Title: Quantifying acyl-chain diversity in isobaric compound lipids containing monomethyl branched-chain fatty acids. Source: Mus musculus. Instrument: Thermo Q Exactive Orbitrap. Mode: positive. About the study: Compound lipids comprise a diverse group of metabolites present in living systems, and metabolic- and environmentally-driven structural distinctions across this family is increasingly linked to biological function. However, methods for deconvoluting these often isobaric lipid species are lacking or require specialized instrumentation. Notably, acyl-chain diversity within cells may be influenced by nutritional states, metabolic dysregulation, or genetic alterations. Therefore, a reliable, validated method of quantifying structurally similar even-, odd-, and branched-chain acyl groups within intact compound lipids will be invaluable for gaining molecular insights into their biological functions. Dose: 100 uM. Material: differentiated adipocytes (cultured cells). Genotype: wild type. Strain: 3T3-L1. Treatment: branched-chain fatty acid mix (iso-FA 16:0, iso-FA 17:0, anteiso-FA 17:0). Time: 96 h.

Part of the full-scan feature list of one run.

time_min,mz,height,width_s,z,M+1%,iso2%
25.73,841.7883,1.1e6,19,-,-,-
25.73,960.8857,7.1e5,5,-,-,-
25.73,261.1480,3.9e5,12,-,-,-
25.74,1634.4444,1.7e6,7,-,-,-
25.74,1629.4897,1.2e6,8,1,101,-
25.76,882.8376,2.9e6,6,-,-,-
25.76,972.8940,1.8e6,8,-,-,-
25.76,931.8491,8.3e5,9,-,-,-
25.76,929.8272,7.2e5,9,-,-,-
25.77,958.8792,2.9e6,11,1,73,-
25.77,916.8288,2.7e6,11,1,56,-
25.77,603.5336,1.9e6,7,-,-,-
25.77,1636.4498,1.1e6,7,-,-,-
25.77,950.8165,9.7e5,7,1,65,-
25.77,831.6850,8.1e5,5,-,-,-
25.77,202.6872,4.6e5,5,-,-,-
25.79,862.6976,3.4e6,5,-,-,-
25.79,1712.4906,1.7e6,9,1,112,90
25.79,856.7758,1.2e6,8,1,70,-
25.79,215.9456,4.5e5,8,-,-,-
25.80,1687.4796,3.2e6,8,1,65,-
25.80,948.8853,2.5e6,7,1,26,-
25.80,884.7170,1.3e6,17,1,56,-
25.80,509.4918,7.0e5,5,-,-,-
25.81,862.8540,2.5e6,5,-,-,-
25.81,832.7756,2.1e6,8,1,65,-
25.81,870.7491,1.2e6,8,-,-,-
25.81,845.7562,8.6e5,8,-,-,-
25.83,561.5234,1.2e6,10,1,40,-
25.84,925.8033,1.0e6,7,-,-,-
25.86,868.7755,1.5e6,7,1,80,-
25.86,533.4924,9.6e5,9,-,-,-
25.86,859.7031,8.7e5,15,-,-,-
25.86,523.5077,6.0e5,4,-,-,-
25.87,818.7228,3.6e6,5,1,56,-
25.87,797.7416,2.6e6,4,-,-,-
25.87,860.7698,2.4e6,5,1,46,-
25.87,832.7388,1.5e6,7,1,52,-
25.87,1669.5193,1.4e6,7,1,115,-
25.87,732.5527,1.2e6,5,-,-,-
25.87,782.7212,1.1e6,5,-,-,-
25.87,1658.5150,8.9e5,4,-,-,-
25.87,766.6899,7.4e5,5,-,-,-
25.89,792.7068,2.4e6,8,1,77,-
25.89,1675.4780,2.2e6,11,1,65,32
25.89,663.4530,2.0e6,7,1,57,-
25.89,923.8741,1.7e6,7,-,-,-
25.90,548.4744,5.1e5,8,-,-,-
25.90,781.7120,5.0e5,14,-,-,-
25.91,1635.4476,2.1e6,8,1,68,-
25.91,1630.4929,1.8e6,5,1,43,-
25.91,1643.5042,1.3e6,6,1,92,-
25.93,896.8536,3.3e6,9,1,28,-
25.93,1648.4599,1.9e6,9,-,-,-
25.93,580.5373,1.4e6,9,-,-,-
25.93,789.7324,1.1e6,10,1,49,-
25.93,1603.4723,9.0e5,4,1,101,66
25.93,536.4750,5.2e5,9,-,-,-
25.94,818.7590,1.6e6,8,-,-,-
25.94,507.4765,1.0e6,12,-,-,-
25.94,763.7162,6.7e5,8,-,-,-
25.94,845.6975,6.6e5,5,-,-,-
25.94,202.6871,6.0e5,6,-,-,-
25.96,1608.4274,1.5e6,4,1,109,-
25.96,831.6847,1.4e6,8,1,80,-
25.96,896.8064,1.3e6,5,-,-,-
25.96,1622.4426,1.2e6,4,1,116,46
25.96,1700.4903,6.4e5,13,1,139,-
25.97,509.4924,2.4e6,8,1,32,-
25.97,1674.4784,2.2e6,10,-,-,-
25.97,1649.4644,2.0e6,11,1,61,28
25.97,521.4926,9.9e5,9,-,-,-
25.97,561.4871,7.9e5,14,-,-,-
25.97,908.8078,6.7e5,8,-,-,-
25.98,948.8864,2.3e6,8,-,-,-
25.98,870.7895,1.1e6,8,-,-,-
25.98,819.7622,8.1e5,7,-,-,-
25.98,419.3147,5.6e5,29,-,-,-
26.00,883.7591,2.3e6,7,1,39,-
26.00,413.2654,4.8e5,13,-,-,-
26.00,634.4521,3.9e5,8,-,-,-
26.00,508.4791,3.5e5,6,-,-,-
26.01,846.7533,2.3e6,6,-,-,-
26.01,938.8157,1.3e6,6,1,81,-
26.01,535.4725,1.2e6,15,-,-,-
26.01,877.8924,1.1e6,3,-,-,-
26.01,909.8116,7.1e5,4,-,-,-
26.01,546.3997,4.0e5,11,-,-,-
26.03,792.7429,1.5e6,8,1,66,-
26.03,952.8304,1.1e6,29,1,84,42
26.03,780.7069,7.0e5,15,-,-,-
26.03,480.3951,4.0e5,11,-,-,-
26.04,871.7138,3.6e6,8,1,58,17
26.04,851.7198,2.7e6,7,-,-,-
26.04,850.8950,2.2e6,4,1,53,-
26.04,940.8312,1.5e6,8,1,67,-
26.04,937.8881,1.1e6,7,-,-,-
26.04,852.7061,1.1e6,5,-,-,-
26.04,919.7725,9.2e5,5,-,-,-
26.04,754.7272,8.5e5,5,-,-,-
26.04,451.3603,3.6e5,12,-,-,-
26.06,850.8528,3.3e6,6,1,61,-
26.06,436.3414,1.7e6,31,-,-,-
26.06,850.9190,1.2e6,5,-,-,-
26.06,852.8768,1.0e6,5,-,-,-
26.07,882.7909,2.2e6,6,-,-,-
26.07,537.5225,1.1e6,9,-,-,-
26.07,435.3210,3.2e5,9,-,-,-
26.08,883.7967,2.2e6,6,-,-,-
26.08,986.9099,1.7e6,9,-,-,-
26.08,988.9175,4.3e5,3,-,-,-
26.10,928.8305,2.8e6,28,-,-,-
26.10,930.8456,2.7e6,9,1,60,-
26.10,958.8785,2.6e6,8,-,-,-
26.10,1662.4757,2.1e6,5,-,-,-
26.10,944.8622,1.4e6,9,1,67,-
26.10,897.8097,1.0e6,3,-,-,-
26.10,1665.4844,9.2e5,7,-,-,-
26.10,448.3497,5.0e5,27,-,-,-
26.10,905.7585,4.1e5,6,-,-,-
26.11,824.7044,1.9e6,5,-,-,-
26.11,1632.5096,1.0e6,4,-,-,-
26.11,844.7411,5.5e5,6,-,-,-
26.13,987.9125,1.3e6,8,-,-,-
26.13,1636.4622,1.2e6,4,1,110,51
26.13,539.4934,5.3e5,5,-,-,-
26.13,206.4419,3.8e5,4,-,-,-
26.14,206.1911,5.7e5,6,-,-,-
26.14,883.8387,4.9e5,5,-,-,-
26.16,929.8339,2.2e6,15,-,-,-
26.16,870.7927,2.1e6,6,1,57,26
26.16,959.8817,1.3e6,9,-,-,-
26.16,1740.5213,1.3e6,13,1,132,100
26.16,219.1988,7.4e5,8,-,-,-
26.16,846.7024,5.3e5,7,-,-,-
26.16,869.8249,4.6e5,4,-,-,-
26.17,897.7300,2.4e6,6,1,65,24
26.17,846.7908,1.4e6,6,1,48,-
26.17,1717.5135,8.7e5,9,-,-,-
26.17,219.4496,3.9e5,7,-,-,-
26.18,908.8068,2.0e6,6,1,62,-
26.20,1714.5071,2.7e6,11,1,118,54
26.20,261.1479,3.4e5,7,-,-,-
26.21,1683.5364,2.3e6,9,-,-,-
26.21,1709.5506,1.1e6,10,1,122,83
26.23,212.6949,1.2e6,8,-,-,-
26.23,212.9457,6.3e5,9,-,-,-
26.24,821.7784,3.5e6,8,-,-,-
26.24,871.7142,2.9e6,9,1,75,30
26.24,1697.5470,1.3e6,4,1,71,-
26.24,547.5077,8.4e5,9,-,-,-
26.24,561.5234,4.4e5,6,-,-,-
26.26,1684.5407,3.1e6,9,1,61,28
26.26,549.5229,1.9e6,12,-,-,-
26.26,833.7573,1.3e6,7,-,-,-
26.26,605.5477,1.2e6,11,1,49,-
26.28,1657.5194,2.9e6,6,1,110,73
26.28,1662.4764,2.5e6,7,1,109,83
26.28,1672.5402,1.3e6,10,-,-,-
26.28,576.5061,6.8e5,16,-,-,-
26.28,822.7882,5.7e5,9,-,-,-
26.28,803.7489,5.3e5,11,-,-,-
26.28,664.4568,4.5e5,8,-,-,-
26.30,824.6649,2.2e6,7,1,47,-
26.30,580.5369,1.6e6,9,-,-,-
26.30,824.8969,1.2e6,6,-,-,-
26.30,550.5269,8.8e5,21,-,-,-
26.31,911.8721,1.0e6,9,-,-,-
26.31,206.1910,1.0e6,8,-,-,-
26.31,206.4419,5.2e5,7,-,-,-
26.33,1636.4607,3.3e6,7,1,111,59
26.33,1631.5083,3.0e6,5,1,99,72
26.33,845.6982,2.5e6,9,1,51,-
26.33,832.7741,2.4e6,9,-,-,-
26.33,838.7014,1.4e6,4,-,-,-
26.33,1645.5202,1.3e6,5,1,124,76
26.34,521.4923,2.2e6,9,1,49,-
26.34,1650.4760,1.5e6,6,1,89,68
26.34,575.5028,1.4e6,15,-,-,-
26.34,535.4719,6.3e5,14,-,-,-
26.34,551.4566,5.6e5,9,-,-,-
26.36,777.7318,1.2e6,7,1,45,-
26.36,523.4721,1.0e6,15,-,-,-
26.37,523.5077,3.3e6,9,1,36,-
26.37,810.7526,3.2e6,12,1,45,-
26.37,974.9097,2.6e6,9,1,63,42
26.37,796.7357,1.7e6,15,1,50,-
26.37,833.7780,1.4e6,9,-,-,-
26.37,1702.5063,1.3e6,15,1,127,-
26.37,1673.5399,9.8e5,9,-,-,-
26.37,760.5839,5.5e5,13,-,-,-
26.38,1676.4905,2.6e6,6,1,107,58
26.38,832.7361,1.2e6,8,-,-,-
26.38,1742.5369,9.4e5,8,1,96,86
26.38,911.7444,8.5e5,8,1,68,-
26.38,780.7059,8.1e5,7,-,-,-
26.38,954.8465,7.7e5,8,-,-,-
26.38,240.2680,5.5e5,8,-,-,-
26.40,1671.5339,1.2e6,12,-,-,-
26.40,510.4957,4.4e5,10,-,-,-
